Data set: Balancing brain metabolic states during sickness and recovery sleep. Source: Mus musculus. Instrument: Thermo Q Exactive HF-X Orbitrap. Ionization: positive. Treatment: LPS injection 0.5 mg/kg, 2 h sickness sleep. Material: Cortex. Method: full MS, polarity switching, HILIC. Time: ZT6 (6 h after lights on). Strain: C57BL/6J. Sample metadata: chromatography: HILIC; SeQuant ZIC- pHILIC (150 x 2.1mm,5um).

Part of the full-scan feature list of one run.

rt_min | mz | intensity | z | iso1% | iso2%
1.35 | 774.5424 | 2.4e6 | 1 | 52 | -
1.35 | 271.2264 | 5.4e5 | - | - | -
1.35 | 246.1520 | 4.3e5 | - | - | -
1.35 | 623.5022 | 3.1e5 | - | - | -
1.37 | 748.5266 | 5.9e6 | 1 | 51 | -
1.37 | 768.5529 | 4.5e6 | 1 | 44 | 12
1.37 | 107.0490 | 3.0e6 | - | - | -
1.37 | 750.5435 | 2.2e6 | 1 | 47 | -
1.37 | 790.5373 | 2.1e6 | 1 | 54 | -
1.37 | 752.5589 | 1.9e6 | 1 | 46 | -
1.37 | 724.5269 | 1.9e6 | 1 | 43 | -
1.37 | 740.5217 | 1.5e6 | 1 | 51 | -
1.37 | 728.5579 | 1.4e6 | 1 | 52 | -
1.37 | 744.5532 | 1.2e6 | - | - | -
1.37 | 680.4796 | 1.1e6 | - | - | -
1.37 | 417.1585 | 9.9e5 | - | - | -
1.37 | 258.1156 | 9.4e5 | - | - | -
1.37 | 702.5421 | 9.2e5 | - | - | -
1.37 | 79.6067 | 6.9e5 | - | - | -
1.37 | 718.5365 | 6.4e5 | - | - | -
1.37 | 219.1700 | 4.6e5 | - | - | -
1.39 | 79.3845 | 5.8e6 | - | - | -
1.39 | 654.3311 | 5.0e6 | 1 | 47 | 11
1.39 | 79.4952 | 4.1e6 | - | - | -
1.39 | 363.1908 | 3.3e6 | 1 | 20 | -
1.39 | 259.1689 | 2.9e6 | - | - | -
1.39 | 663.4529 | 2.9e6 | - | - | -
1.39 | 621.3098 | 2.9e6 | 1 | 43 | -
1.39 | 178.6148 | 2.8e6 | - | - | -
1.39 | 79.4960 | 2.5e6 | - | - | -
1.39 | 178.6173 | 2.4e6 | - | - | -
1.39 | 531.2735 | 2.4e6 | 1 | 34 | -
1.39 | 712.4525 | 1.8e6 | 1 | 53 | -
1.39 | 141.0657 | 1.4e6 | - | - | -
1.39 | 178.8656 | 1.3e6 | - | - | -
1.39 | 548.3003 | 1.1e6 | - | - | -
1.39 | 597.5558 | 1.1e6 | - | - | -
1.39 | 178.8681 | 1.1e6 | - | - | -
1.39 | 205.1222 | 9.9e5 | - | - | -
1.39 | 746.4574 | 8.9e5 | - | - | -
1.39 | 610.3346 | 7.9e5 | - | - | -
1.39 | 371.1008 | 7.5e5 | - | - | -
1.39 | 339.3448 | 6.9e5 | - | - | -
1.39 | 118.2961 | 4.6e5 | - | - | -
1.41 | 742.6355 | 3.3e6 | 1 | 53 | -
1.41 | 490.4013 | 2.5e6 | 1 | 32 | -
1.41 | 391.2837 | 1.5e6 | - | - | -
1.41 | 678.4774 | 1.3e6 | - | - | -
1.41 | 638.3356 | 1.2e6 | 1 | 46 | -
1.41 | 455.1805 | 1.2e6 | - | - | -
1.41 | 659.4797 | 8.6e5 | - | - | -
1.41 | 444.4406 | 7.9e5 | - | - | -
1.41 | 593.4413 | 7.1e5 | - | - | -
1.41 | 402.3377 | 6.2e5 | - | - | -
1.41 | 601.4386 | 5.7e5 | - | - | -
1.41 | 610.1832 | 4.9e5 | - | - | -
1.41 | 163.1479 | 4.3e5 | - | - | -
1.42 | 420.2525 | 1.4e6 | - | - | -
1.42 | 634.4514 | 1.4e6 | 1 | 50 | -
1.42 | 340.3569 | 1.2e6 | - | - | -
1.42 | 549.4146 | 1.2e6 | - | - | -
1.42 | 565.3526 | 7.5e5 | - | - | -
1.42 | 521.3265 | 7.1e5 | - | - | -
1.42 | 752.5146 | 5.4e5 | - | - | -
1.42 | 272.1853 | 5.3e5 | - | - | -
1.42 | 674.4003 | 5.1e5 | - | - | -
1.42 | 800.5043 | 4.9e5 | - | - | -
1.44 | 199.0364 | 5.6e6 | - | - | -
1.44 | 267.2677 | 4.1e6 | 1 | 27 | -
1.44 | 399.2502 | 3.1e6 | 1 | 23 | -
1.44 | 338.3413 | 2.7e6 | - | - | -
1.44 | 133.0641 | 1.9e6 | - | - | -
1.44 | 348.3102 | 1.8e6 | - | - | -
1.44 | 331.2839 | 1.8e6 | - | - | -
1.44 | 620.4359 | 1.6e6 | - | - | -
1.44 | 590.4256 | 1.6e6 | - | - | -
1.44 | 708.4882 | 1.3e6 | - | - | -
1.44 | 502.3729 | 1.2e6 | - | - | -
1.44 | 223.0634 | 1.1e6 | - | - | -
1.44 | 556.4413 | 8.9e5 | - | - | -
1.44 | 204.1052 | 8.9e5 | - | - | -
1.44 | 480.3345 | 8.7e5 | - | - | -
1.44 | 468.3442 | 8.1e5 | - | - | -
1.44 | 458.3471 | 6.9e5 | - | - | -
1.44 | 573.3578 | 6.5e5 | - | - | -
1.44 | 86.9505 | 6.4e5 | - | - | -
1.44 | 193.1586 | 3.8e5 | - | - | -
1.46 | 325.1389 | 5.7e6 | 1 | 18 | -
1.46 | 454.2907 | 5.3e6 | 1 | 27 | -
1.46 | 834.6000 | 4.6e6 | 1 | 46 | -
1.46 | 832.5840 | 4.0e6 | 1 | 68 | -
1.46 | 415.1912 | 2.7e6 | - | - | -
1.46 | 109.1011 | 2.7e6 | - | - | -
1.46 | 98.9841 | 2.5e6 | - | - | -
1.46 | 118.0649 | 2.5e6 | - | - | -
1.46 | 84.5077 | 2.4e6 | - | - | -
1.46 | 379.2836 | 2.4e6 | - | - | -
1.46 | 313.2734 | 2.2e6 | - | - | -
1.46 | 532.3838 | 2.2e6 | 1 | 31 | -
1.46 | 285.2876 | 2.1e6 | - | - | -
1.46 | 381.2016 | 2.0e6 | - | - | -
1.46 | 576.4100 | 1.9e6 | - | - | -
1.46 | 664.4596 | 1.8e6 | - | - | -
1.46 | 209.1535 | 1.7e6 | - | - | -
1.46 | 84.5086 | 1.5e6 | - | - | -
1.46 | 706.5371 | 1.5e6 | - | - | -
1.46 | 444.3313 | 1.5e6 | - | - | -
1.46 | 432.2171 | 1.3e6 | - | - | -
1.46 | 468.3892 | 1.2e6 | - | - | -
1.46 | 380.3363 | 1.2e6 | - | - | -
1.46 | 396.3102 | 1.1e6 | - | - | -
1.46 | 722.5030 | 1.0e6 | - | - | -
1.46 | 279.2315 | 1.0e6 | - | - | -
1.46 | 512.4151 | 9.9e5 | - | - | -
1.46 | 190.1439 | 9.7e5 | - | - | -
1.46 | 83.0491 | 9.3e5 | - | - | -
1.46 | 375.3100 | 9.3e5 | - | - | -
1.46 | 424.3626 | 8.5e5 | - | - | -
1.46 | 382.3003 | 8.4e5 | - | - | -
1.46 | 190.1463 | 7.2e5 | - | - | -
1.46 | 396.3314 | 6.7e5 | - | - | -
1.46 | 163.1115 | 6.1e5 | - | - | -
1.46 | 238.9466 | 5.2e5 | - | - | -
1.48 | 642.6022 | 3.3e6 | 1 | 45 | -
1.48 | 133.0647 | 2.6e6 | - | - | -
1.48 | 345.2743 | 2.3e6 | - | - | -
1.48 | 390.3209 | 2.3e6 | - | - | -
1.48 | 285.2570 | 1.7e6 | - | - | -
1.48 | 357.2994 | 1.5e6 | - | - | -
1.48 | 595.6128 | 1.5e6 | - | - | -
1.48 | 746.6045 | 1.4e6 | - | - | -
1.48 | 373.2944 | 1.3e6 | - | - | -
1.48 | 698.4981 | 1.2e6 | - | - | -
1.48 | 546.3995 | 1.2e6 | - | - | -
1.48 | 327.3276 | 1.2e6 | - | - | -
1.48 | 108.0888 | 1.1e6 | - | - | -
1.48 | 600.4675 | 1.1e6 | - | - | -
1.48 | 570.2820 | 1.0e6 | - | - | -
1.48 | 93.0698 | 9.8e5 | - | - | -
1.48 | 441.3377 | 8.1e5 | - | - | -
1.48 | 84.6193 | 8.0e5 | - | - | -
1.48 | 400.3053 | 7.9e5 | - | - | -
1.48 | 84.6200 | 7.7e5 | - | - | -
1.48 | 81.3289 | 6.8e5 | - | - | -
1.48 | 350.3258 | 6.6e5 | - | - | -
1.48 | 173.1324 | 6.4e5 | - | - | -
1.48 | 496.4203 | 6.3e5 | - | - | -
1.48 | 295.2263 | 5.8e5 | - | - | -
1.50 | 846.4409 | 2.1e6 | 1 | 65 | -
1.50 | 473.2641 | 1.6e6 | - | - | -
1.50 | 488.3575 | 1.5e6 | - | - | -
1.50 | 798.5314 | 1.5e6 | - | - | -
1.50 | 129.0545 | 1.4e6 | - | - | -
1.50 | 141.8953 | 1.4e6 | - | - | -
1.50 | 453.3239 | 1.4e6 | - | - | -
1.50 | 331.1858 | 1.2e6 | - | - | -
1.50 | 125.0960 | 1.1e6 | - | - | -
1.50 | 299.1484 | 1.1e6 | - | - | -
1.50 | 188.1280 | 9.9e5 | - | - | -
1.50 | 245.2263 | 7.9e5 | - | - | -
1.50 | 108.3096 | 7.3e5 | - | - | -
1.50 | 72.0439 | 6.5e5 | - | - | -
1.52 | 103.8011 | 5.8e6 | - | - | -
1.52 | 103.8022 | 4.4e6 | - | - | -
1.52 | 105.0698 | 4.0e6 | - | - | -
1.52 | 296.2580 | 3.5e6 | 1 | 25 | -
1.52 | 295.1172 | 3.5e6 | - | - | -
1.52 | 759.5714 | 3.3e6 | - | - | -
1.52 | 381.2971 | 3.2e6 | - | - | -
1.52 | 108.0577 | 2.6e6 | - | - | -
1.52 | 387.1800 | 2.1e6 | - | - | -
1.52 | 108.0589 | 2.0e6 | - | - | -
1.52 | 299.2576 | 2.0e6 | - | - | -
1.52 | 170.1175 | 2.0e6 | - | - | -
1.52 | 141.8936 | 1.8e6 | - | - | -
1.52 | 458.2339 | 1.7e6 | - | - | -
1.52 | 153.0909 | 1.6e6 | - | - | -
1.52 | 263.1275 | 1.6e6 | - | - | -
1.52 | 104.0620 | 1.6e6 | - | - | -
1.52 | 518.2742 | 1.5e6 | - | - | -
1.52 | 734.6045 | 1.5e6 | 1 | 62 | -
1.52 | 282.9057 | 1.4e6 | - | - | -
1.52 | 285.6935 | 1.4e6 | - | - | -
1.52 | 149.0596 | 1.2e6 | - | - | -
1.52 | 132.0807 | 1.2e6 | - | - | -
1.52 | 81.0698 | 1.1e6 | - | - | -
1.52 | 208.1694 | 1.1e6 | - | - | -
1.52 | 790.6216 | 1.1e6 | - | - | -
1.52 | 387.1926 | 1.1e6 | - | - | -
1.52 | 442.2105 | 9.5e5 | - | - | -
1.52 | 191.1429 | 8.4e5 | - | - | -
1.52 | 161.0961 | 8.1e5 | - | - | -
1.52 | 613.5502 | 7.9e5 | - | - | -
1.52 | 149.1324 | 7.8e5 | - | - | -
1.52 | 142.1446 | 7.2e5 | - | - | -
1.52 | 85.1263 | 5.3e5 | - | - | -
1.54 | 301.3209 | 5.9e6 | 1 | 21 | -
1.54 | 312.3256 | 5.4e6 | 1 | 30 | -
1.54 | 397.2004 | 3.4e6 | 1 | 40 | -
1.54 | 71.3231 | 3.3e6 | - | - | -
